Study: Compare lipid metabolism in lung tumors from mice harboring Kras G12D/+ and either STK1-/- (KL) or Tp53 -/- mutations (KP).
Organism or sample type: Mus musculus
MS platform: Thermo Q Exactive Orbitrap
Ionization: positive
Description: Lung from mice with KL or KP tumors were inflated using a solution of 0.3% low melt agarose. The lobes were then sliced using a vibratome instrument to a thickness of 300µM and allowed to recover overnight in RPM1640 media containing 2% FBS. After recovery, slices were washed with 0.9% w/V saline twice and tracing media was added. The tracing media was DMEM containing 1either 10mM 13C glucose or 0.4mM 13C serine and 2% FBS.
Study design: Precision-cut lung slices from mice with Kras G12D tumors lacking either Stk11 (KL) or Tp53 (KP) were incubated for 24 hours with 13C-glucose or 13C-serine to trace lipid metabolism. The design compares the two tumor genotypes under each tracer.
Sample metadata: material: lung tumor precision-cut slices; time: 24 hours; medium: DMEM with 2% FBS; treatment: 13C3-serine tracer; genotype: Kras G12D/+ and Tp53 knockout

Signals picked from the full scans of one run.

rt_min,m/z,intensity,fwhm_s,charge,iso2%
11.28,620.566,6.4e6,6,1,-
11.29,693.600,1.3e7,5,1,12
11.29,719.569,6.9e7,5,1,10
11.29,1183.800,2.6e7,4,1,35
11.30,778.537,1.2e8,5,1,11
11.30,762.527,1.6e7,14,1,-
11.30,877.795,8.7e6,54,-,-
11.31,828.553,7.2e6,5,1,-
11.32,668.633,1.3e7,39,1,-
11.33,692.522,9.5e7,5,1,9
11.33,840.574,9.7e6,5,1,17
11.34,862.624,1.1e7,6,1,16
11.35,836.543,3.8e7,10,1,29
11.35,531.407,3.3e7,5,1,7
11.35,839.553,2.6e7,10,-,-
11.36,816.574,1.8e7,5,1,14
11.36,754.537,2.0e8,5,1,11
11.36,792.574,3.7e7,7,1,11
11.36,716.522,1.4e7,6,1,-
11.37,730.538,9.7e8,8,1,11
11.37,775.547,2.1e7,7,1,10
11.37,653.550,1.7e7,7,1,12
11.37,930.606,1.4e7,5,1,15
11.37,840.556,1.1e7,9,1,7
11.37,913.580,8.2e6,6,1,17
11.37,799.548,8.1e6,6,1,14
11.38,1460.068,1.2e7,6,1,48
11.40,812.543,9.1e7,10,1,19
11.40,788.543,4.1e7,10,1,18
11.40,815.553,2.7e7,10,1,10
11.40,750.563,1.8e7,6,1,9
11.40,664.527,1.8e7,6,1,8
11.40,791.553,1.5e7,10,1,-
11.41,688.491,1.4e7,6,1,8
11.41,712.491,7.6e6,5,1,13
11.44,596.565,1.3e7,6,1,8
11.46,804.553,1.3e8,5,1,14
11.46,629.550,6.5e7,5,1,11
11.46,906.606,3.9e7,5,1,17
11.46,889.579,3.0e7,5,1,15
11.46,808.569,1.5e7,6,1,10
11.46,927.811,1.1e7,21,1,16
11.46,900.801,1.1e7,26,1,25
11.46,903.811,9.1e6,26,1,23
11.46,924.801,8.5e6,26,1,31
11.48,723.569,4.2e7,4,1,10
11.48,762.506,9.6e6,5,1,13
11.49,780.553,1.7e8,12,1,13
11.49,718.537,9.7e7,6,1,10
11.49,721.585,6.5e6,4,1,-
11.49,756.553,3.5e8,6,1,12
11.49,878.568,1.6e7,5,1,13
11.52,725.555,1.3e7,4,1,13
11.52,1483.120,1.1e7,5,1,43
11.52,838.559,6.5e6,14,-,-
11.53,703.575,2.1e9,5,1,13
11.53,1459.120,2.7e7,4,1,49
11.53,714.505,1.1e7,6,1,14
11.54,1406.142,6.0e7,3,1,43
11.55,854.568,2.7e7,5,1,16
11.55,579.534,7.7e6,9,1,12
11.56,661.527,7.2e6,6,1,12
11.56,1409.105,7.6e7,4,1,42
11.57,1462.084,1.7e7,8,1,-
11.58,1436.068,7.0e6,6,1,-
11.58,865.579,7.0e6,5,1,18
11.59,1486.084,2.5e7,5,1,-
11.59,700.573,1.3e7,6,1,23
11.60,706.538,3.3e9,6,1,11
11.60,1412.068,3.6e8,5,1,40
11.60,830.568,4.7e7,7,1,13
11.60,728.519,1.7e7,7,1,-
11.60,1536.100,9.4e6,6,1,-
11.60,882.606,6.8e6,6,1,22
11.63,768.553,1.2e7,6,1,17
11.63,655.565,1.1e7,5,1,11
11.63,932.621,6.4e6,6,1,19
11.65,738.506,2.2e7,5,1,-
11.65,1512.099,1.2e7,5,1,-
11.65,664.491,8.8e6,5,1,9
11.66,806.568,8.9e7,5,1,-
11.66,605.550,4.0e7,8,1,10
11.66,744.553,3.6e7,5,1,12
11.66,1488.096,2.3e7,7,1,36
11.66,814.559,1.2e7,7,1,19
11.66,794.590,1.0e7,5,1,13
11.66,788.522,9.2e6,5,1,-
11.68,782.568,1.8e8,4,1,11
11.68,729.590,2.3e7,4,1,14
11.68,738.645,2.1e7,5,1,10
11.69,790.558,1.3e8,6,1,15
11.69,793.568,2.0e7,6,-,-
11.69,696.496,1.6e7,5,1,10
11.69,525.536,1.2e7,4,1,8
11.69,543.547,8.9e6,4,1,-
11.69,740.557,7.7e6,4,1,-
11.70,1438.084,6.5e7,6,1,41
11.70,764.521,1.6e7,5,1,-
11.70,740.521,1.2e7,5,1,12
11.70,536.503,7.3e6,4,1,-
11.71,794.571,9.2e6,11,1,-
11.71,518.493,8.5e6,5,1,-
11.73,1522.105,8.6e6,7,1,62
11.75,754.534,2.0e7,8,-,-
11.76,1464.099,4.5e8,6,1,41
11.76,1437.135,1.1e7,5,1,59
11.76,1422.052,8.4e6,6,1,39
11.77,705.590,1.6e8,6,1,23
11.77,732.553,4.2e9,8,1,11
11.78,755.538,9.3e6,8,-,-
11.79,900.801,1.0e7,6,1,-
11.79,903.810,7.1e6,7,1,-
11.81,690.506,4.6e7,6,1,11
11.81,924.801,7.6e6,7,1,24
11.82,1538.115,1.1e8,4,1,-
11.82,717.590,1.4e7,5,1,14
11.82,927.811,8.0e6,6,-,-
11.83,806.569,1.3e9,4,1,14
11.84,1612.131,3.4e7,3,1,58
11.84,1452.100,8.9e6,5,1,48
11.84,828.550,6.5e6,3,1,-
11.84,1514.115,4.6e7,4,1,-
11.84,764.557,1.7e7,4,1,-
11.84,1526.115,1.0e7,4,1,46
11.85,1588.131,4.8e7,4,1,52
11.86,720.553,1.9e8,5,1,10
11.86,764.521,9.6e7,7,1,15
11.86,1490.115,3.6e7,8,1,47
11.86,1502.115,1.7e7,4,1,45
11.87,1564.130,1.0e8,5,1,51
11.88,782.568,1.3e9,7,1,-
11.88,785.577,3.2e7,6,1,-
11.88,1478.116,1.9e7,5,1,44
11.88,1546.082,9.0e6,5,1,47
11.90,759.572,1.0e9,8,1,4
11.90,1540.130,1.7e8,5,1,48
11.90,690.543,7.7e7,7,1,-
11.90,1472.107,6.3e6,4,1,-
11.91,1516.130,1.8e8,6,1,47
11.91,1522.083,2.0e7,6,1,46
11.91,1448.105,1.3e7,5,1,-
11.92,758.569,2.2e9,8,-,-
11.92,1498.084,3.4e7,5,1,44
11.92,722.511,2.6e7,7,1,9
11.94,1474.081,1.8e7,5,1,50
11.95,740.522,2.6e8,7,1,13
11.95,832.584,3.4e7,6,1,-
11.95,1450.118,1.4e7,6,1,38
11.95,1456.037,1.2e7,4,1,43
11.96,1480.035,6.5e6,5,1,56
11.97,716.522,2.2e8,6,1,12
11.97,692.558,1.1e8,6,1,9
11.98,790.537,3.2e7,6,1,16
11.98,1567.150,2.3e7,5,1,-
11.98,792.589,7.1e6,5,-,-
11.99,808.584,3.3e8,6,1,13
11.99,1505.134,7.8e6,5,1,-
12.00,1592.159,9.0e6,5,1,49
12.02,746.569,1.6e8,6,1,11
12.02,751.600,3.7e7,6,1,12
12.03,784.584,4.8e8,7,1,13
12.03,766.537,1.3e8,5,1,14
12.03,900.801,8.7e6,8,1,28
12.03,709.554,7.4e6,5,-,-
12.04,903.811,8.8e6,8,1,-
12.05,716.558,2.5e8,5,1,-
12.05,742.538,9.5e7,5,1,12
12.06,674.511,3.9e7,4,1,8
12.06,835.603,7.5e6,5,1,12
12.06,796.584,6.9e6,13,1,21
12.07,731.606,1.2e8,4,1,11
12.08,790.574,1.7e8,4,1,14
12.08,718.574,1.3e8,4,1,11
12.08,1450.122,1.5e7,5,1,-
12.08,820.584,7.4e6,4,1,19
12.09,1518.146,4.1e7,4,1,40
12.09,1493.134,1.5e7,8,-,-
12.09,756.550,1.4e7,9,-,-
12.09,1466.115,7.7e6,9,1,-
12.10,520.508,4.4e7,6,1,9
12.10,538.519,3.0e7,6,1,10
12.10,1524.136,2.2e7,4,1,-
12.11,757.554,6.6e6,9,-,-
12.13,734.569,3.6e9,8,1,12
12.14,1468.131,6.4e8,6,1,43
12.15,1500.136,5.0e7,5,1,-
12.16,1482.089,4.4e7,5,1,-
12.17,748.526,1.3e8,7,1,11
12.18,766.573,1.8e8,6,1,9
12.18,692.522,1.2e7,6,1,18
12.18,1476.136,2.1e7,5,1,45
12.18,772.584,1.5e7,6,1,13
12.19,1458.089,7.3e7,4,1,42
12.19,704.558,8.5e6,6,1,-
12.19,1472.047,8.1e6,5,1,-
12.20,742.573,9.8e7,5,1,-
12.20,792.589,4.3e7,11,1,14
12.20,1526.150,1.2e7,13,1,-
12.20,727.536,9.2e6,4,1,-
12.22,724.528,5.4e8,5,1,-
